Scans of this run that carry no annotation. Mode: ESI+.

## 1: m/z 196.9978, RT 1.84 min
134.963:20 151.045:35 160.053:15 163.178:20 164.991:20 169.019:12 176.859:17 177.174:10 177.940:100 194.865:10

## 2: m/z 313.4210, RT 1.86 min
109.149:100 116.982:28 123.105:27 125.056:40 183.929:25 220.196:22 251.930:35 255.148:23 257.772:33 268.907:27 277.116:22 278.004:26 282.193:59 293.178:22 294.020:47 294.999:43 296.041:42 298.970:38

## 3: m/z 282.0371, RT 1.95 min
109.104:21 121.120:14 135.094:34 137.076:40 149.108:23 151.176:20 163.132:25 177.094:13 205.137:39 245.205:32 247.204:100 248.086:22 249.009:42 262.029:18 263.058:70 264.139:37 265.194:88 266.159:17

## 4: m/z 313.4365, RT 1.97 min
103.102:23 109.063:100 111.032:21 149.167:34 204.014:28 206.062:35 239.145:76 250.949:35 251.877:27 254.047:53 266.120:54 267.905:34 275.959:38 282.053:38 284.930:28 294.155:69 295.065:44 296.221:29

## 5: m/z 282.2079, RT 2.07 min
111.079:13 133.113:13 137.068:17 149.064:19 151.104:15 180.027:14 191.084:12 205.056:24 206.149:15 220.027:12 245.182:25 247.166:100 248.229:15 249.038:22 263.120:30 263.327:13 265.251:75 266.237:16

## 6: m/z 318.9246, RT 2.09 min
162.979:4 211.051:29 217.074:4 231.008:10 235.015:4 240.996:10 247.058:4 255.055:6 265.112:7 267.033:6 283.053:42 284.021:7 299.092:28 299.292:5 300.022:8 300.240:5 301.059:100 302.044:14

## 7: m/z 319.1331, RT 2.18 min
211.047:32 212.109:4 226.957:3 230.987:12 241.079:4 247.035:6 259.062:4 264.997:9 267.009:3 274.969:4 283.080:34 287.933:4 290.062:5 299.099:24 299.993:12 300.114:4 301.051:100 302.030:17

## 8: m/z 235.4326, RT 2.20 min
131.111:26 147.042:44 157.067:26 158.042:29 159.100:100 161.980:24 175.032:68 176.162:23 179.061:22 185.106:28 189.147:58 189.899:30 191.088:53 203.069:48 207.117:38 215.995:25 217.071:45 219.024:22

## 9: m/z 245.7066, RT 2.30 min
120.024:78 120.143:10 142.084:8 152.991:15 189.111:9 197.116:6 199.066:14 201.048:7 201.908:16 203.126:9 208.029:6 212.006:13 214.116:14 216.118:26 217.084:100 227.028:15 229.051:9 235.908:6

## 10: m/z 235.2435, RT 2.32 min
142.104:27 147.036:25 159.113:76 165.046:25 174.021:48 175.049:100 176.131:32 179.011:29 189.050:95 189.864:41 191.173:28 193.135:28 202.994:34 205.058:47 215.156:31 216.034:57 217.140:93 231.136:41

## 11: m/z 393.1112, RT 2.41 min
148.975:43 203.797:16 211.043:12 214.074:14 251.139:11 254.077:14 261.017:11 267.121:25 268.111:100 269.170:42 278.764:13 279.073:16 323.202:11 330.925:12 333.955:28 335.291:18 373.240:15 375.135:33

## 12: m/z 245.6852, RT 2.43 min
120.063:100 121.015:12 157.959:7 162.928:19 163.188:10 182.022:13 183.835:6 198.987:8 210.022:6 212.141:8 212.993:9 217.064:44 217.899:5 218.082:7 226.013:11 227.005:16 228.019:22 228.945:28

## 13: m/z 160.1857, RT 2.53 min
114.918:71 122.993:65 125.833:9 128.928:17 130.926:14 139.990:34 140.866:9 141.948:100 157.928:10

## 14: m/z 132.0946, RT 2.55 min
114.023:100

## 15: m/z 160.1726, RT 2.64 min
100.033:34 108.021:7 114.917:100 126.959:65 140.080:3 141.919:71 142.834:14

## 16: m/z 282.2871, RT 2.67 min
109.142:15 121.070:14 125.092:19 135.178:18 149.035:20 163.149:27 165.126:20 177.159:23 205.087:30 222.123:16 245.198:40 247.235:100 248.238:27 250.019:14 262.024:23 263.195:67 265.188:88 266.150:15

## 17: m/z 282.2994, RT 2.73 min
107.064:8 121.066:8 135.080:11 149.163:9 163.132:17 179.097:8 205.082:29 219.948:7 223.070:13 245.193:15 247.239:60 248.092:11 249.017:26 262.835:13 263.085:41 264.240:10 265.180:100 266.219:22

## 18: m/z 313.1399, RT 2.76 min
109.085:51 123.044:88 137.068:95 151.109:23 182.084:21 205.053:21 238.931:39 254.005:29 257.214:43 276.772:27 284.165:21 288.834:25 291.922:28 293.098:98 294.042:55 295.076:100 295.942:21 296.151:31

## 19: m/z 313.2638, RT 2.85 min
100.124:34 123.045:36 131.019:21 135.031:21 157.162:20 219.087:23 221.869:21 252.131:19 254.039:19 257.207:24 277.141:23 280.124:28 290.740:29 293.143:60 294.012:100 295.067:52 296.170:19 309.949:29

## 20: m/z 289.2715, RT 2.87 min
130.025:7 134.055:7 178.928:7 206.991:8 208.865:8 211.043:73 225.055:11 241.118:20 243.198:13 244.039:11 251.048:8 253.020:18 254.025:10 261.039:11 269.032:9 270.071:18 271.070:100 272.017:16

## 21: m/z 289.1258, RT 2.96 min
106.095:4 180.100:6 211.055:62 211.930:5 224.999:8 227.046:6 240.957:16 241.113:8 243.013:11 244.105:8 245.052:8 253.001:15 255.073:7 258.974:5 269.010:26 270.070:18 271.049:100 271.307:6

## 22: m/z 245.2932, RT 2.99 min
120.046:100 121.115:13 131.021:20 159.140:18 160.062:24 183.059:15 185.053:14 198.920:17 199.122:23 201.133:20 211.007:13 215.123:34 217.083:53 223.959:17 225.205:36 225.858:18 227.053:14 241.835:13

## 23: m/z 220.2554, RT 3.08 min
123.145:48 161.127:56 173.078:81 174.929:34 178.115:31 179.022:40 189.959:64 192.206:59 195.857:83 197.096:27 201.077:73 201.246:44 202.100:100 202.772:92 203.020:42 204.962:30

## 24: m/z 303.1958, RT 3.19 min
166.057:3 195.041:6 265.032:2 283.067:29 284.100:12 285.066:100 286.020:9

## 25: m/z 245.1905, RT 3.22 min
120.095:100 135.131:17 139.053:13 159.066:68 184.040:13 184.998:16 189.011:32 197.243:18 202.780:16 203.081:29 207.059:22 208.943:12 214.952:46 217.075:75 225.133:54 225.804:13 226.170:13 234.022:21

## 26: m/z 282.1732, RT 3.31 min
111.076:13 121.083:13 149.107:21 163.139:16 167.009:17 177.020:17 179.997:15 183.216:15 205.055:21 221.145:14 245.221:13 247.230:80 249.042:12 262.066:100 263.042:59 263.242:25 264.088:26 265.167:78

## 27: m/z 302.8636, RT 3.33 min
166.056:3 169.020:3 187.024:3 211.991:2 214.043:2 217.057:3 237.178:2 241.061:3 242.098:2 253.018:2 265.021:5 271.100:2 280.776:5 281.119:3 283.040:100 284.095:25 285.084:35 286.097:2

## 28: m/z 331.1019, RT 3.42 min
169.096:12 169.953:2 186.975:2 219.059:2 239.069:2 285.078:3 285.872:3 295.037:2 296.177:3 297.103:3 298.857:2 311.078:10 312.066:12 313.106:100 313.680:3 314.064:19

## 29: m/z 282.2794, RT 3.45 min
109.045:23 121.100:17 125.154:17 135.091:16 137.091:37 149.099:16 163.084:23 164.016:12 191.127:14 203.067:13 205.062:17 221.167:13 247.241:100 248.939:16 262.067:24 263.110:94 264.138:26 265.150:84

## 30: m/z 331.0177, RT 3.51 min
169.019:18 187.032:2 204.056:2 207.152:4 237.082:3 266.985:2 269.138:3 271.130:4 293.007:3 295.141:5 297.024:3 299.140:3 299.989:5 311.072:11 312.019:9 313.066:100 313.352:11 314.116:17

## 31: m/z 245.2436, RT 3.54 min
120.019:96 144.053:17 147.025:27 161.990:16 182.019:40 183.101:19 185.082:21 197.152:25 198.109:18 201.054:39 209.212:17 214.950:17 215.264:22 217.088:80 225.116:31 226.056:100 227.029:32 228.911:31

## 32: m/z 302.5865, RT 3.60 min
283.047:100 284.022:20 285.021:11

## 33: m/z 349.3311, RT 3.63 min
236.897:15 242.099:15 258.056:17 264.156:16 275.729:16 287.001:36 288.936:16 289.998:20 311.992:18 313.168:18 314.021:19 316.071:40 317.074:24 318.090:25 320.872:20 330.072:100 331.085:72 332.047:70

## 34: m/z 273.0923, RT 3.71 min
111.069:13 170.975:6 194.962:8 195.107:5 209.074:10 211.087:7 211.864:4 225.115:6 228.983:5 235.028:4 237.028:18 244.053:5 251.022:4 253.056:15 253.953:4 254.119:4 255.069:100 256.019:9

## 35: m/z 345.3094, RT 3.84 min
169.058:13 170.071:3 313.084:100 314.056:16 327.102:8 328.067:2

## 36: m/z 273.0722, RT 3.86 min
103.135:8 110.985:10 211.022:19 213.070:13 214.937:9 225.990:15 228.057:14 237.033:16 238.036:9 239.088:16 240.210:9 244.094:13 245.089:15 252.022:9 253.129:52 254.061:21 255.064:100 256.091:19

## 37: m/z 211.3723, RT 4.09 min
119.053:3 134.991:4 147.116:2 149.093:5 151.099:10 162.984:3 165.046:3 167.048:16 172.991:3 178.048:4 179.029:51 180.036:5 180.936:3 181.135:3 183.130:7 191.141:12 192.116:5 193.042:100

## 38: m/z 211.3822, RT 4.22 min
107.084:18 110.035:22 125.050:22 135.059:50 138.004:21 138.991:16 163.043:39 164.147:28 167.001:21 179.023:58 180.144:21 180.928:17 183.183:29 191.058:100 192.134:21 192.915:29 193.091:40 193.991:22

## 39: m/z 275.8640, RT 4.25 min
110.040:11 150.019:8 162.036:30 178.067:27 189.019:22 199.055:23 204.005:9 214.930:10 216.073:100 228.055:8 230.074:25 231.036:18 244.009:11 246.086:61 256.082:45 257.083:37 258.069:17 259.996:7

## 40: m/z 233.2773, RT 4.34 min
106.928:5 147.063:3 157.075:8 159.046:3 161.079:14 169.124:4 173.029:10 175.049:14 186.033:6 187.086:33 188.996:4 191.038:100 197.037:9 202.986:3 205.038:4 213.078:16 214.067:9 214.978:60

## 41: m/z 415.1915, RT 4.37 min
282.991:16 283.962:14 300.990:42 351.153:15 353.091:16 354.038:23 368.117:22 370.040:25 377.171:18 382.087:29 383.141:21 384.168:22 385.112:23 395.120:71 396.107:100 397.049:76 398.107:35 399.075:15

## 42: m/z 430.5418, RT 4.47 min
155.126:16 179.117:19 181.069:32 195.114:17 207.047:24 209.088:16 219.054:19 234.102:100 235.170:28 252.254:16 267.210:96 394.234:22 398.281:81 399.238:40 401.441:17 412.277:77 413.282:17 415.207:31

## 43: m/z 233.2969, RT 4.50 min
108.991:15 135.056:11 143.134:11 144.996:12 155.139:18 172.015:12 173.109:33 181.052:17 189.123:13 191.000:100 203.084:36 204.079:31 205.078:26 208.920:23 213.070:78 214.031:16 215.023:80 231.084:17

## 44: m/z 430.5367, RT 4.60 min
234.002:15 256.041:17 267.084:34 369.979:25 386.133:23 388.026:15 393.050:23 397.177:30 398.208:21 399.492:18 400.097:28 401.056:16 411.126:89 412.118:94 412.302:39 413.163:100 414.049:28 414.233:19

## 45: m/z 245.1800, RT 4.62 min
120.061:90 147.115:15 149.077:26 173.106:18 179.022:19 187.118:14 189.038:13 191.021:12 200.044:21 209.047:32 214.073:25 214.948:20 216.178:27 216.998:100 220.957:14 225.016:37 226.038:39 227.027:14

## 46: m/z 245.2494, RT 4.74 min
120.101:100 169.084:19 171.057:20 185.115:25 197.065:48 198.062:15 199.044:20 201.080:28 202.054:23 210.982:17 215.068:22 216.056:38 217.048:91 221.006:20 225.031:80 226.066:49 227.109:59 228.081:18

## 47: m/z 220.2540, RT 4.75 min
121.086:23 135.044:20 143.053:12 147.122:62 150.021:12 159.004:45 161.075:12 163.076:32 175.169:17 176.897:11 177.174:17 187.022:41 192.022:54 200.157:27 201.165:100 202.090:56 203.087:12 205.026:32

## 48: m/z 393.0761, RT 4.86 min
259.051:4 260.070:22 261.091:5 273.065:100 274.045:20 298.022:9 316.013:3 333.054:4 373.170:4 374.162:3 375.070:5 376.077:29 377.019:7 378.063:14 379.040:2

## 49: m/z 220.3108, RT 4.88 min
119.007:47 123.147:14 135.175:18 142.062:27 143.053:15 147.097:24 159.024:34 162.104:13 173.163:22 178.022:19 183.042:73 190.109:42 191.085:27 200.073:68 201.178:100 202.100:20 203.116:15 212.209:14

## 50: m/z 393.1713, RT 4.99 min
149.025:13 259.088:9 260.098:17 268.109:16 273.027:100 274.050:9 279.038:11 298.060:8 316.049:7 328.062:7 346.988:7 355.140:10 373.128:29 374.105:23 375.079:26 376.095:49 377.110:13 378.062:12

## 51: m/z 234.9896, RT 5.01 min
131.078:7 137.064:7 147.060:16 159.087:18 161.096:19 173.037:13 177.090:12 185.093:10 187.166:11 189.153:10 190.112:6 191.024:100 193.039:11 199.098:8 203.059:9 215.083:33 216.020:9 217.101:26

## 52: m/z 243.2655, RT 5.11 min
108.966:9 124.991:6 127.017:26 135.053:8 169.928:6 172.049:100 174.065:21 183.098:18 190.084:24 196.774:9 199.039:18 200.036:24 201.052:6 216.074:76 223.018:35 224.209:7 225.047:34 228.991:14

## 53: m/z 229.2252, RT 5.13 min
108.989:6 111.147:13 114.146:15 134.146:9 137.085:16 153.022:12 153.928:11 157.053:15 165.830:33 172.053:53 180.986:6 183.038:71 184.990:8 208.995:100 210.072:43 210.955:3 211.959:39 212.994:51

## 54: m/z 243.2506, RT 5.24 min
131.956:36 137.991:10 139.019:13 147.117:13 167.947:14 170.012:33 183.047:14 185.968:23 187.051:13 189.928:10 197.057:33 199.030:28 205.917:100 206.825:14 214.056:12 214.990:17 223.127:49 224.046:38

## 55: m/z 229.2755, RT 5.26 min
119.147:33 144.897:37 149.005:26 155.004:22 158.893:48 162.053:35 166.053:46 167.118:31 181.082:63 184.991:33 191.122:32 209.088:100 209.234:21 209.962:24 210.220:44

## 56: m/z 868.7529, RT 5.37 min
396.321:4 412.305:4 414.292:5 704.340:7 705.372:5 706.395:3 720.410:11 721.400:9 722.389:24 723.360:9 724.334:3 829.971:3 850.469:100 850.669:6 851.461:40 852.457:26 852.669:4 866.489:59

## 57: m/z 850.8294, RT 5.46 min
378.330:3 396.314:34 397.349:9 558.360:6 559.345:3 704.439:100 704.723:10 705.375:52 706.401:16

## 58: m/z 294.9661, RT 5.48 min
136.110:13 159.138:18 164.937:21 182.116:13 194.984:9 233.840:7 235.039:26 236.146:8 248.093:12 249.055:71 250.120:9 250.994:10 263.107:27 265.024:10 275.033:100 276.074:37 277.078:93 278.193:8

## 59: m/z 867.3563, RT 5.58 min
381.271:3 394.313:7 395.240:2 412.296:39 413.340:8 414.280:18 576.338:8 720.404:100 720.832:3 721.395:57 722.388:67 723.359:17 723.521:5 850.461:18 867.361:5

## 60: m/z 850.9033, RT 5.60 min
394.318:2 396.339:22 397.336:7 398.284:3 498.138:2 558.390:4 571.709:3 699.805:2 704.404:100 705.405:41 706.412:15 706.697:3 812.350:3 814.050:2 822.479:3 832.176:4 832.568:3 848.550:6

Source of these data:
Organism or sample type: Fungi
MS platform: amaZon X
Preparation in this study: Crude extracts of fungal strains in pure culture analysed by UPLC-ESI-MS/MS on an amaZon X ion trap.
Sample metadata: setting: root endosphere isolate; material: crude extract of pure fungal culture; method: UPLC-ESI-MS/MS, amaZon X
Study: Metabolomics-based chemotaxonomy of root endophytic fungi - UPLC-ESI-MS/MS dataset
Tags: Endophytes, Fungi
